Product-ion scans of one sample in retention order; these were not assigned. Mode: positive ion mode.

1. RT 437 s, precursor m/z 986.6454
#m/e	RelativeIntensity
184.073	999
185.077	40
341.305	176
421.272	66
508.296	45
524.373	909
525.375	268
526.312	134
526.381	44
527.314	32

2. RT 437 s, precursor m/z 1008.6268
#m/e	RelativeIntensity
104.107	47
184.073	403
482.330	136
487.280	72
488.283	45
524.371	271
525.373	95
546.352	999
547.352	281
548.296	173

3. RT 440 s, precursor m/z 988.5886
#m/e	RelativeIntensity
104.106	139
184.075	999
341.303	193
421.255	168
485.272	110
507.261	152
508.306	114
524.374	634
525.385	287
526.318	268

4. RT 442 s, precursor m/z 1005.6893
#m/e	RelativeIntensity
104.107	192
184.071	144
487.272	77
524.369	999
525.372	294
526.375	77
527.380	38
546.351	746
547.014	29
547.356	169

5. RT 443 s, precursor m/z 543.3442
#m/e	RelativeIntensity
86.096	28
104.107	612
105.110	23
146.982	65
341.304	54
487.214	36
487.279	999
488.279	94
506.356	62
543.346	28

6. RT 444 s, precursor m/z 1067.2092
#m/e	RelativeIntensity
104.105	417
487.289	61
524.372	134
525.370	72
546.355	999
547.353	421
548.361	91

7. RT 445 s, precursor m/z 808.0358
#m/e	RelativeIntensity
104.108	275
184.073	999
185.075	56
185.168	44
372.182	43
487.277	81
524.377	82
546.352	671
547.362	148
548.352	74

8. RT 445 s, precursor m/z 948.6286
#m/e	RelativeIntensity
104.105	143
184.073	250
359.240	34
466.327	44
482.329	80
485.256	36
506.363	98
524.369	999
525.377	195
546.356	74

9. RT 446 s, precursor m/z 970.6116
#m/e	RelativeIntensity
104.107	264
105.108	61
106.051	43
184.072	37
487.276	123
525.386	52
546.227	53
546.292	74
546.351	999
547.346	261

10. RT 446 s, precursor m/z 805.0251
#m/e	RelativeIntensity
104.108	254
183.041	106
184.072	999
466.319	65
487.274	61
524.378	63
546.359	551
547.315	69
547.352	154
548.347	107

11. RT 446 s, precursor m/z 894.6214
#m/e	RelativeIntensity
104.105	393
184.071	62
341.305	44
487.283	216
488.247	43
488.293	63
546.351	999
547.245	61
547.358	285
567.153	44

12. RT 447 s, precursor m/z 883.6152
#m/e	RelativeIntensity
104.107	381
184.075	59
337.283	63
487.282	276
488.281	60
524.365	98
546.358	999
547.319	98
547.361	278
548.361	70

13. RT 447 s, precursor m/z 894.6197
#m/e	RelativeIntensity
104.106	350
184.072	36
185.058	38
487.272	167
488.272	81
495.221	35
546.244	146
546.351	999
547.354	228
549.244	33

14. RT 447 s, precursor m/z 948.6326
#m/e	RelativeIntensity
104.109	209
143.127	67
184.074	140
485.267	87
523.241	92
524.371	999
525.380	329
526.376	105
546.343	94
546.377	67

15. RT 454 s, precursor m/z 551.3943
#m/e	RelativeIntensity
104.108	190
145.061	51
163.145	63
175.054	52
184.073	999
185.074	100
193.058	54
207.995	51
212.102	51
341.293	74

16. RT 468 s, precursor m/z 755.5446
#m/e	RelativeIntensity
184.071	771
185.075	39
313.263	28
377.263	308
378.259	41
401.197	40
401.264	999
402.268	306
403.271	39
461.267	27

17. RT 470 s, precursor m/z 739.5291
#m/e	RelativeIntensity
184.074	126
245.218	115
263.234	361
335.164	232
337.267	181
403.255	180
408.204	115
409.202	161
599.495	256
739.531	999

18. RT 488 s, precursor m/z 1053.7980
#m/e	RelativeIntensity
146.982	21
374.210	27
542.505	22
666.486	156
667.484	100
706.383	22
725.449	45
725.558	999
726.562	400
727.558	95

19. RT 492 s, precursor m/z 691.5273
#m/e	RelativeIntensity
86.095	57
184.075	999
185.074	160
211.028	50
229.035	57
263.023	54
359.174	68
361.161	52
363.281	58
691.522	680

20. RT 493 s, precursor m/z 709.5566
#m/e	RelativeIntensity
184.074	32
349.207	32
350.214	24
351.228	28
353.264	999
354.266	266
355.264	39
377.270	45
379.280	800
380.284	197

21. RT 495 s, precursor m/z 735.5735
#m/e	RelativeIntensity
184.074	642
185.072	121
349.208	280
373.214	70
377.262	85
379.219	74
379.279	999
380.286	329
403.280	185
404.276	82

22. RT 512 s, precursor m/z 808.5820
#m/e	RelativeIntensity
146.983	259
147.985	56
184.072	999
185.076	59
625.523	129
626.537	37
749.524	52
804.545	29
806.564	45
808.579	181

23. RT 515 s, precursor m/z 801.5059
#m/e	RelativeIntensity
86.096	121
125.095	74
146.981	65
173.139	60
184.073	999
185.077	168
185.126	44
263.232	52
284.001	68
337.276	96

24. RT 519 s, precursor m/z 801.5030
#m/e	RelativeIntensity
145.100	74
146.982	105
184.072	999
226.023	59
337.284	66
385.279	106
450.320	55
743.455	49

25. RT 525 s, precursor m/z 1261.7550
#m/e	RelativeIntensity
144.062	34
186.072	60
204.085	228
366.140	999
367.139	115
368.142	37
572.517	28

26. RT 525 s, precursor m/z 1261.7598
#m/e	RelativeIntensity
186.077	60
204.085	175
205.087	31
366.139	999
367.143	185
368.145	21

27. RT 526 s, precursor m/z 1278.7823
#m/e	RelativeIntensity
186.081	84
204.032	55
204.083	173
366.141	999
367.148	215
368.136	91
765.447	42

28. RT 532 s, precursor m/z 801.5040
#m/e	RelativeIntensity
125.002	67
146.983	121
184.072	999
191.139	39
337.272	238
385.275	67
621.484	90
622.492	55
743.456	45
745.484	63

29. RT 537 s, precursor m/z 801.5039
#m/e	RelativeIntensity
86.088	80
146.983	122
184.073	999
185.073	70
260.975	63
291.161	84
337.280	213
338.285	66
743.460	130
745.450	61

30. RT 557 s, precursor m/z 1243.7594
#m/e	RelativeIntensity
148.003	48
204.084	249
366.141	999
367.138	116
368.138	78
1051.314	36

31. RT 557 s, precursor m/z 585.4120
#m/e	RelativeIntensity
144.093	83
155.016	80
183.037	97
227.115	98
286.127	360
287.135	90
299.139	999
300.144	205
328.179	77
452.214	89

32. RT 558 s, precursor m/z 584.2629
#m/e	RelativeIntensity
211.088	32
213.097	41
224.108	31
227.116	57
271.106	51
271.133	53
286.129	371
287.134	71
299.138	999
300.141	253

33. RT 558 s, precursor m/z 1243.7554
#m/e	RelativeIntensity
186.073	30
204.085	251
366.139	999
367.140	154
368.145	44
528.191	21

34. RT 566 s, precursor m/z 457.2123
#m/e	RelativeIntensity
142.065	70
146.056	41
167.071	34
170.073	62
193.082	43
195.085	33
219.091	82
220.089	101
246.101	999
247.105	216

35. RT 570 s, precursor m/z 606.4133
#m/e	RelativeIntensity
111.123	64
121.102	53
164.083	296
165.065	63
165.091	999
166.093	81
205.115	82
430.378	737
431.324	51
431.383	172

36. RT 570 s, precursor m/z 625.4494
#m/e	RelativeIntensity
141.017	76
165.090	999
166.093	124
199.020	78
431.386	153
432.391	98
540.004	153
558.028	77
622.025	783
623.032	318

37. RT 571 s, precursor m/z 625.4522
#m/e	RelativeIntensity
125.990	87
141.016	103
165.090	730
166.093	105
393.971	82
415.972	56
477.984	89
540.001	157
622.029	999
623.033	455

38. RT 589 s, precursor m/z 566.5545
#m/e	RelativeIntensity
252.268	150
264.268	999
265.273	161
281.297	62
282.278	670
283.279	117
299.302	51
309.329	78
310.309	398
311.309	134

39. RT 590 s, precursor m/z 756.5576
#m/e	RelativeIntensity
109.098	36
178.139	44
184.014	33
184.072	999
185.074	79
201.160	30
337.257	53
540.514	31
613.513	98
756.564	667

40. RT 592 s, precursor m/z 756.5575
#m/e	RelativeIntensity
119.087	17
126.016	17
149.060	17
183.798	17
184.073	404
203.181	22
337.266	20
594.505	18
613.511	19
756.558	999

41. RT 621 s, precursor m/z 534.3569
#m/e	RelativeIntensity
81.072	53
109.103	62
145.100	52
226.892	52
254.246	60
264.266	312
281.299	161
282.211	73
282.278	999
299.296	63

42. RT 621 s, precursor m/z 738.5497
#m/e	RelativeIntensity
87.046	22
161.124	19
175.138	33
203.179	19
207.131	23
233.170	25
282.275	29
313.275	39
599.500	46
738.552	999

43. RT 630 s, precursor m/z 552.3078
#m/e	RelativeIntensity
142.937	999
144.937	45
171.078	53
199.964	56
237.151	46
296.250	47
354.822	52
550.632	211

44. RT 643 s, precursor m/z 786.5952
#m/e	RelativeIntensity
146.006	61
164.004	112
164.922	173
184.072	999
190.896	90
222.880	90
337.253	105
337.284	91
647.494	63
784.585	112

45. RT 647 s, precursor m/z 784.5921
#m/e	RelativeIntensity
142.940	69
164.921	97
176.067	62
184.072	999
185.069	86
189.160	61
222.880	65
299.138	65
782.199	60
784.594	322

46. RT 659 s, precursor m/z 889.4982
#m/e	RelativeIntensity
135.004	57
164.918	72
254.819	57
487.231	68
505.162	54
505.233	999
506.239	203
593.247	74
828.570	53
889.487	162

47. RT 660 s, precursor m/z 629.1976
#m/e	RelativeIntensity
117.089	64
142.939	276
147.069	60
161.126	60
164.891	55
164.921	999
166.915	77
222.850	56
222.879	329
224.877	93

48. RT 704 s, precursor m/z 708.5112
#m/e	RelativeIntensity
439.197	99
495.267	759
496.264	223
551.327	999
552.326	463
607.391	971
608.390	355
663.454	798
664.448	181
665.458	75

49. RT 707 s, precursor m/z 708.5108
#m/e	RelativeIntensity
439.202	118
495.266	721
496.267	225
551.326	999
552.330	339
607.388	832
608.394	350
609.390	86
663.451	541
664.455	271

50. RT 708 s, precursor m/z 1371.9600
#m/e	RelativeIntensity
663.448	310
664.394	58
664.447	121
666.458	54
708.504	999
709.505	388
710.506	236
711.495	42

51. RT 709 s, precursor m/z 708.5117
#m/e	RelativeIntensity
439.201	74
495.263	710
496.264	226
551.325	999
552.330	338
607.386	845
608.392	292
609.397	85
663.448	479
664.450	269

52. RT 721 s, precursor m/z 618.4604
#m/e	RelativeIntensity
80.947	127
221.181	57
363.177	49
560.510	999
561.507	508
562.514	134
615.595	83

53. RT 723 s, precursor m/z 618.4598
#m/e	RelativeIntensity
477.992	55
560.503	999
561.511	381
562.514	115
615.558	65
616.593	50

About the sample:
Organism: Mus musculus
MS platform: maXis
Health: healthy
Background: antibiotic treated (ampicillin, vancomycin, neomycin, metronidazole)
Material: jejunum
Method: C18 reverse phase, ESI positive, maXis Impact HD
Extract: methanol-water (7:3)
Treatment: gavage of Tyrosocholic acid
Title: Antibiotic Mice All Tissue
Tags: Antibiotics, Bile Acids, Mice tissue
Repository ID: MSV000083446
